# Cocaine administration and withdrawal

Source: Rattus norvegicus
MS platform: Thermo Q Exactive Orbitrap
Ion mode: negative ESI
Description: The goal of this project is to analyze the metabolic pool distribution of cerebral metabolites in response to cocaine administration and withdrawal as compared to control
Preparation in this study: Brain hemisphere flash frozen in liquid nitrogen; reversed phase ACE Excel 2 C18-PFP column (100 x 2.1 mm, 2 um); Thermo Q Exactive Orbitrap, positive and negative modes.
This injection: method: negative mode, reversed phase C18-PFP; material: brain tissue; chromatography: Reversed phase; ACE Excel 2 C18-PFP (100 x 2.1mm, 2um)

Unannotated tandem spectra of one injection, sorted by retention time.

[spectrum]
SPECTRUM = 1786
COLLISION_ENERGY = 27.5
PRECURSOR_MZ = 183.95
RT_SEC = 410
56.88 = 77; 69.04 = 161; 88.95 = 270; 91.86 = 25;
100.96 = 80; 109.06 = 87; 111.03 = 55; 121.29 = 121;
124.13 = 41; 125.04 = 75; 126.11 = 48; 135.12 = 61;
138.90 = 999; 139.92 = 229; 141.04 = 164; 150.07 = 23;
153.15 = 82; 155.35 = 162; 165.08 = 859; 166.09 = 509;
174.79 = 45; 184.20 = 36

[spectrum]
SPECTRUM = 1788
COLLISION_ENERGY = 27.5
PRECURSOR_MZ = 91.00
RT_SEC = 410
58.99 = 60; 71.05 = 75; 88.95 = 38; 90.97 = 999

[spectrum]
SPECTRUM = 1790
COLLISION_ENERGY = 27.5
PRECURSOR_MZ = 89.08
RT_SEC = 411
88.05 = 78; 89.00 = 999

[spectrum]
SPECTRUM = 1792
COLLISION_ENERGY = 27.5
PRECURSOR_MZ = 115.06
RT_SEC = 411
70.90 = 16; 86.94 = 10; 96.95 = 15; 114.96 = 999

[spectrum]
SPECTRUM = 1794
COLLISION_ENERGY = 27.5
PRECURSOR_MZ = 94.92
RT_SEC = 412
93.94 = 73; 94.97 = 999

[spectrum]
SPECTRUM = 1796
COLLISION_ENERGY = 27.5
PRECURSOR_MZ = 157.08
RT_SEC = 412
86.90 = 5; 94.93 = 5; 98.97 = 11; 101.08 = 8;
112.17 = 33; 113.03 = 56; 113.95 = 13; 117.11 = 12;
127.07 = 11; 128.63 = 11; 138.07 = 12; 138.99 = 21;
157.03 = 999

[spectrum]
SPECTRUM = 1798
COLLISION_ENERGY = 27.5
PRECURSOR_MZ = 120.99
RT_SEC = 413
76.95 = 27; 120.94 = 999

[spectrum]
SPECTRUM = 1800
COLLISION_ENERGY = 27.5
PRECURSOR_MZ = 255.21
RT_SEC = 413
112.94 = 40; 153.16 = 29; 210.56 = 36; 212.02 = 50;
219.30 = 105; 227.27 = 21; 233.02 = 24; 236.82 = 999;
237.88 = 49; 246.03 = 85; 247.09 = 72; 255.16 = 193

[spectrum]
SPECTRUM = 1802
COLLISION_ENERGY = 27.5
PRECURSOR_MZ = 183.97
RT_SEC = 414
57.05 = 25; 68.88 = 39; 88.86 = 376; 96.87 = 86;
99.11 = 29; 100.99 = 90; 109.10 = 45; 111.13 = 30;
123.05 = 24; 125.00 = 155; 126.10 = 46; 132.85 = 26;
136.95 = 41; 139.10 = 532; 139.89 = 172; 141.10 = 53;
155.08 = 186; 155.92 = 53; 157.01 = 33; 163.05 = 43;
165.03 = 999; 165.97 = 106

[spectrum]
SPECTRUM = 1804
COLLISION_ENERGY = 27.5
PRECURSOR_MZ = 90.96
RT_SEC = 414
59.00 = 68; 70.92 = 75; 88.91 = 22; 90.89 = 999

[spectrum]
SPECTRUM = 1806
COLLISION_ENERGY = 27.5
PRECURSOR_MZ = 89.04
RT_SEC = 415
87.93 = 57; 88.91 = 999

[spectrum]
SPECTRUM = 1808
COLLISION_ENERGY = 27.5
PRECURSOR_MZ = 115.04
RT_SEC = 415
70.92 = 6; 96.90 = 11; 114.89 = 999

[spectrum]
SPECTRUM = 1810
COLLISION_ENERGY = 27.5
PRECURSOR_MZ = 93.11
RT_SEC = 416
91.88 = 31; 92.87 = 999

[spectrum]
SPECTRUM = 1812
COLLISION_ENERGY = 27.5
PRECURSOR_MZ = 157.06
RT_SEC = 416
70.92 = 7; 84.97 = 6; 94.88 = 11; 99.20 = 10;
100.99 = 12; 113.00 = 67; 128.08 = 6; 138.84 = 60;
148.99 = 5; 157.00 = 999

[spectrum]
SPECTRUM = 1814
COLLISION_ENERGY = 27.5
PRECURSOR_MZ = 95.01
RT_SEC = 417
94.29 = 134; 95.00 = 999

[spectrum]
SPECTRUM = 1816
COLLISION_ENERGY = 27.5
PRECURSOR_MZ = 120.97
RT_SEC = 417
76.98 = 40; 92.99 = 13; 121.00 = 999

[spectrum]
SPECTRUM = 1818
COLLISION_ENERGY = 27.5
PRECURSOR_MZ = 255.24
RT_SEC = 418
113.08 = 69; 142.03 = 59; 177.36 = 60; 182.13 = 114;
210.96 = 129; 212.11 = 48; 228.14 = 52; 232.97 = 24;
236.26 = 315; 236.90 = 999; 237.77 = 150; 238.82 = 20;
246.83 = 221; 255.11 = 644

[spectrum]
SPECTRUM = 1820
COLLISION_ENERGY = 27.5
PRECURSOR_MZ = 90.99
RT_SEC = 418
59.01 = 40; 71.00 = 76; 88.92 = 24; 90.93 = 999

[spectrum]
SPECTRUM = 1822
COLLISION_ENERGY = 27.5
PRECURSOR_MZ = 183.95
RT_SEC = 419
57.02 = 45; 68.75 = 55; 88.97 = 269; 93.12 = 31;
96.01 = 97; 97.08 = 138; 100.95 = 225; 109.08 = 111;
110.10 = 56; 125.12 = 101; 127.15 = 26; 137.87 = 21;
139.06 = 999; 140.13 = 177; 141.00 = 20; 152.17 = 39;
155.96 = 22; 164.95 = 684; 166.12 = 182; 175.33 = 70

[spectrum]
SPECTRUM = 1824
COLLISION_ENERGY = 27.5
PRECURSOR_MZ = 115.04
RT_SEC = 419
70.96 = 22; 86.96 = 7; 114.98 = 999

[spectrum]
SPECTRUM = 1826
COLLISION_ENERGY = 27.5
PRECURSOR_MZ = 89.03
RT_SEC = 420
88.07 = 113; 88.94 = 999

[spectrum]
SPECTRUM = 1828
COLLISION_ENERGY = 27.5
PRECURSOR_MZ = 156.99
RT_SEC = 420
70.95 = 6; 111.07 = 16; 113.00 = 58; 113.82 = 13;
114.94 = 6; 126.03 = 6; 128.34 = 24; 139.11 = 38;
157.07 = 999

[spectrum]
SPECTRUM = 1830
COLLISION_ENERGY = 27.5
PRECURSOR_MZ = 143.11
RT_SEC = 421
83.04 = 10; 99.08 = 32; 114.22 = 11; 115.06 = 10;
125.06 = 61; 143.01 = 999

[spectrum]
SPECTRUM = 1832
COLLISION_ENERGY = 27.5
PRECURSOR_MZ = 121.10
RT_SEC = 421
77.00 = 46; 93.03 = 5; 120.96 = 999

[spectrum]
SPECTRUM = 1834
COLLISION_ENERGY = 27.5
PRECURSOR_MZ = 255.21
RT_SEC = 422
193.12 = 34; 195.00 = 27; 196.99 = 56; 210.11 = 55;
211.14 = 60; 235.99 = 186; 236.89 = 999; 237.92 = 45;
238.71 = 38; 244.96 = 80; 246.92 = 67; 255.31 = 317

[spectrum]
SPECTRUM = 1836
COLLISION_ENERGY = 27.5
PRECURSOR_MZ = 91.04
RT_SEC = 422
58.87 = 31; 71.00 = 43; 88.94 = 34; 91.03 = 999

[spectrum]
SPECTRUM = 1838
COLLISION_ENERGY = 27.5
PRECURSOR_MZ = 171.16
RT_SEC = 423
69.13 = 11; 82.88 = 15; 84.97 = 12; 99.75 = 13;
111.09 = 29; 113.05 = 21; 115.06 = 13; 125.26 = 31;
126.01 = 68; 127.08 = 411; 130.13 = 26; 137.88 = 11;
140.32 = 14; 141.21 = 27; 142.15 = 27; 143.02 = 23;
152.09 = 56; 153.12 = 244; 171.03 = 999

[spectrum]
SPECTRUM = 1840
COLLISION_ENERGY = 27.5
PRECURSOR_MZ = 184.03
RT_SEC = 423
56.87 = 60; 59.04 = 75; 68.96 = 111; 88.95 = 637;
91.81 = 63; 97.04 = 141; 101.02 = 271; 102.19 = 38;
108.97 = 43; 111.05 = 44; 113.00 = 75; 123.07 = 75;
124.26 = 70; 124.93 = 131; 134.04 = 40; 137.06 = 36;
139.04 = 999; 140.15 = 162; 141.05 = 165; 155.02 = 115;
164.99 = 607; 166.11 = 71

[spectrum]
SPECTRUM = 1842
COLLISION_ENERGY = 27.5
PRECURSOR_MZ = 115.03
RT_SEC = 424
70.79 = 13; 96.88 = 19; 114.93 = 999

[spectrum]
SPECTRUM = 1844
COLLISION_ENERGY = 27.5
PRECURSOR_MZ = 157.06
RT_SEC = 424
95.13 = 6; 100.90 = 7; 113.00 = 76; 113.91 = 5;
127.80 = 13; 137.92 = 7; 139.01 = 110; 157.02 = 999

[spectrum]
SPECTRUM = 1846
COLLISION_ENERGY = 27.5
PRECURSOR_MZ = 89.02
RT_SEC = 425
59.11 = 11; 88.96 = 999

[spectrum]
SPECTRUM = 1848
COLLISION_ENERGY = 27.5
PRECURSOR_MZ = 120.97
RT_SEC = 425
76.88 = 35; 120.86 = 999

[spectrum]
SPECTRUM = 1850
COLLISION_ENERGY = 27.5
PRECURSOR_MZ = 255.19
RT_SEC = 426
95.81 = 32; 148.87 = 56; 194.39 = 34; 196.80 = 53;
198.99 = 20; 210.93 = 146; 218.90 = 61; 226.07 = 37;
226.93 = 38; 235.85 = 175; 236.96 = 999; 237.86 = 164;
240.43 = 20; 245.76 = 206; 246.53 = 115; 255.01 = 388

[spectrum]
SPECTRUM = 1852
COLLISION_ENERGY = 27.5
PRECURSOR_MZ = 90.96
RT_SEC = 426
59.05 = 61; 71.05 = 52; 88.97 = 46; 90.95 = 999

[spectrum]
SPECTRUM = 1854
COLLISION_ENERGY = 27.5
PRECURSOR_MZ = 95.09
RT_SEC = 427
94.07 = 104; 94.99 = 999

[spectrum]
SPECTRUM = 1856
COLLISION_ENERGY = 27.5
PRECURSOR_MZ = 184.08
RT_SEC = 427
57.04 = 56; 88.97 = 383; 93.81 = 35; 97.07 = 44;
100.95 = 215; 109.13 = 235; 109.95 = 51; 113.01 = 62;
118.88 = 55; 121.13 = 88; 123.14 = 132; 125.10 = 46;
135.20 = 49; 139.05 = 701; 140.01 = 193; 140.89 = 272;
145.82 = 35; 155.11 = 61; 164.92 = 999; 166.03 = 119;
167.00 = 131; 184.23 = 36

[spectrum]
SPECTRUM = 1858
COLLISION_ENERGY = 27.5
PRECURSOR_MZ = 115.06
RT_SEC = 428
70.92 = 16; 97.02 = 11; 114.86 = 999

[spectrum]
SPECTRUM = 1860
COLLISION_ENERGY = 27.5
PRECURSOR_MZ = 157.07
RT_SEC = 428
87.05 = 7; 100.95 = 6; 101.94 = 8; 110.99 = 10;
111.90 = 9; 113.05 = 100; 125.00 = 12; 129.03 = 5;
137.94 = 23; 139.01 = 69; 157.12 = 999

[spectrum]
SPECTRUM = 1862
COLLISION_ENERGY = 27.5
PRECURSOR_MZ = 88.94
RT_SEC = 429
89.00 = 999

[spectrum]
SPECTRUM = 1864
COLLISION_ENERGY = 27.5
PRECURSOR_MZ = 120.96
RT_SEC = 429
76.92 = 47; 120.91 = 999

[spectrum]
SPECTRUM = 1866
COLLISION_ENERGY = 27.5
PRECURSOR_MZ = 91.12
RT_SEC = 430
59.07 = 44; 70.92 = 84; 88.95 = 38; 90.98 = 999

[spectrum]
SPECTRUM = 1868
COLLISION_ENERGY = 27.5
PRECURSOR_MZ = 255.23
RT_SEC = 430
126.12 = 22; 175.06 = 44; 211.00 = 62; 236.68 = 999;
237.75 = 58; 246.16 = 77; 246.78 = 50; 255.23 = 189

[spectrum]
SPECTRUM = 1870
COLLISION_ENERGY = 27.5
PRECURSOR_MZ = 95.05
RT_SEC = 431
93.93 = 145; 94.89 = 999

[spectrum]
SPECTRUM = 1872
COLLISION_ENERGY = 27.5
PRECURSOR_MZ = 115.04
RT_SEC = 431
96.97 = 17; 114.88 = 999

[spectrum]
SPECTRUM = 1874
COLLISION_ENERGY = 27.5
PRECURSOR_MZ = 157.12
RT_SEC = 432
95.04 = 14; 96.86 = 8; 99.03 = 11; 100.99 = 5;
111.08 = 9; 112.24 = 18; 113.00 = 127; 125.16 = 21;
127.04 = 15; 127.94 = 6; 129.02 = 7; 138.12 = 7;
139.10 = 45; 157.09 = 999

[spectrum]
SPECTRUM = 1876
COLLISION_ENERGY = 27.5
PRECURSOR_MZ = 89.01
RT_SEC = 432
88.08 = 71; 88.90 = 999

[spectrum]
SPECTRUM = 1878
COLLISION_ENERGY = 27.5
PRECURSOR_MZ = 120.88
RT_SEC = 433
76.84 = 28; 92.89 = 8; 120.91 = 999

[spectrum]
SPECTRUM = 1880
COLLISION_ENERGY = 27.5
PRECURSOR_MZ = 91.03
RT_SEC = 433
58.98 = 46; 70.92 = 80; 88.93 = 31; 90.96 = 999

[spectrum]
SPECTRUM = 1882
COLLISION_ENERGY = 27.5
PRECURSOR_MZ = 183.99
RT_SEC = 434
56.97 = 61; 68.99 = 156; 84.87 = 31; 87.12 = 42;
88.95 = 564; 92.07 = 33; 92.96 = 41; 96.92 = 40;
101.06 = 99; 109.11 = 128; 111.12 = 51; 113.13 = 72;
121.01 = 92; 125.07 = 76; 135.07 = 26; 139.02 = 840;
140.04 = 67; 152.95 = 21; 155.03 = 92; 165.06 = 999;
165.99 = 241; 167.10 = 73

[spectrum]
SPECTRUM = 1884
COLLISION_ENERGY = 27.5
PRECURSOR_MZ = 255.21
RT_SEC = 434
92.90 = 26; 210.20 = 46; 211.04 = 120; 226.93 = 22;
233.96 = 38; 236.87 = 999; 246.07 = 65; 247.01 = 31;
255.17 = 113

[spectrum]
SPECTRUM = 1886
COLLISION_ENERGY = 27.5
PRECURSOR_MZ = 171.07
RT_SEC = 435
68.59 = 11; 85.07 = 10; 109.08 = 64; 110.98 = 10;
114.54 = 14; 123.22 = 16; 125.12 = 77; 126.33 = 62;
127.08 = 260; 135.12 = 15; 139.70 = 29; 142.97 = 19;
144.24 = 10; 151.95 = 33; 153.06 = 190; 154.01 = 50;
155.29 = 17; 171.04 = 999

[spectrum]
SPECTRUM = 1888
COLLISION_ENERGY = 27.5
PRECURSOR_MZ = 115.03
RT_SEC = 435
70.98 = 19; 96.88 = 15; 114.90 = 999

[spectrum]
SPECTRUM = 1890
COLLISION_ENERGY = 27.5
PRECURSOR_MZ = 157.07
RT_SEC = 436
84.89 = 9; 94.94 = 16; 111.09 = 11; 112.31 = 31;
113.04 = 99; 125.14 = 9; 126.92 = 8; 129.06 = 8;
138.12 = 13; 138.98 = 65; 156.99 = 999

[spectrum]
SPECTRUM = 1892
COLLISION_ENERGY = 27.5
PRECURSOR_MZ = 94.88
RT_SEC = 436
93.98 = 120; 94.92 = 999

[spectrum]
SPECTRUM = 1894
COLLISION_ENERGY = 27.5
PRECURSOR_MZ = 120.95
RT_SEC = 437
76.97 = 24; 120.98 = 999

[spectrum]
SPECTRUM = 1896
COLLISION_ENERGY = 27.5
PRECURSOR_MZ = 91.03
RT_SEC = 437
59.01 = 55; 70.94 = 67; 89.02 = 55; 90.97 = 999

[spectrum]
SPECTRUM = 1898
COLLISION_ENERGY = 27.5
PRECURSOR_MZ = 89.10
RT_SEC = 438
70.91 = 12; 88.95 = 999

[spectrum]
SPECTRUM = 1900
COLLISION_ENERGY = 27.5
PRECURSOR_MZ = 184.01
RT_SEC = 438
56.78 = 29; 69.07 = 50; 88.95 = 369; 97.01 = 36;
100.01 = 40; 100.99 = 106; 106.93 = 38; 108.98 = 79;
109.99 = 43; 111.04 = 51; 119.75 = 58; 123.97 = 43;
125.05 = 43; 125.95 = 72; 138.94 = 999; 140.05 = 151;
141.29 = 88; 152.96 = 70; 153.94 = 130; 155.03 = 208;
164.92 = 972; 165.95 = 104

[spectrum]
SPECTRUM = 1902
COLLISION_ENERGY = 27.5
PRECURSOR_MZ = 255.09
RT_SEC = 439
113.06 = 27; 143.42 = 38; 183.30 = 36; 210.42 = 237;
211.23 = 171; 223.10 = 22; 226.07 = 94; 232.88 = 23;
234.78 = 20; 235.87 = 68; 236.98 = 999; 237.83 = 220;
245.95 = 154; 247.01 = 68; 255.38 = 336

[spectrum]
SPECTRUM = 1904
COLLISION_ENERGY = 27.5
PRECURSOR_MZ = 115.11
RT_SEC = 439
71.00 = 7; 96.93 = 12; 115.02 = 999

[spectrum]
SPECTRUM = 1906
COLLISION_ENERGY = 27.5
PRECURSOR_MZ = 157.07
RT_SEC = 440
87.08 = 6; 97.06 = 6; 111.21 = 11; 112.89 = 74;
137.82 = 10; 138.97 = 24; 157.04 = 999

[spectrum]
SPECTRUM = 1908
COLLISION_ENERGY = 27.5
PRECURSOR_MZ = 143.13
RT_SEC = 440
86.95 = 6; 98.54 = 17; 99.14 = 19; 101.12 = 7;
114.17 = 12; 115.10 = 11; 120.03 = 11; 125.04 = 64;
126.09 = 5; 143.00 = 999

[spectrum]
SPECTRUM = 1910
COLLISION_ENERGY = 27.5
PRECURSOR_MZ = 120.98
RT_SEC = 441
77.01 = 47; 93.04 = 10; 120.94 = 999
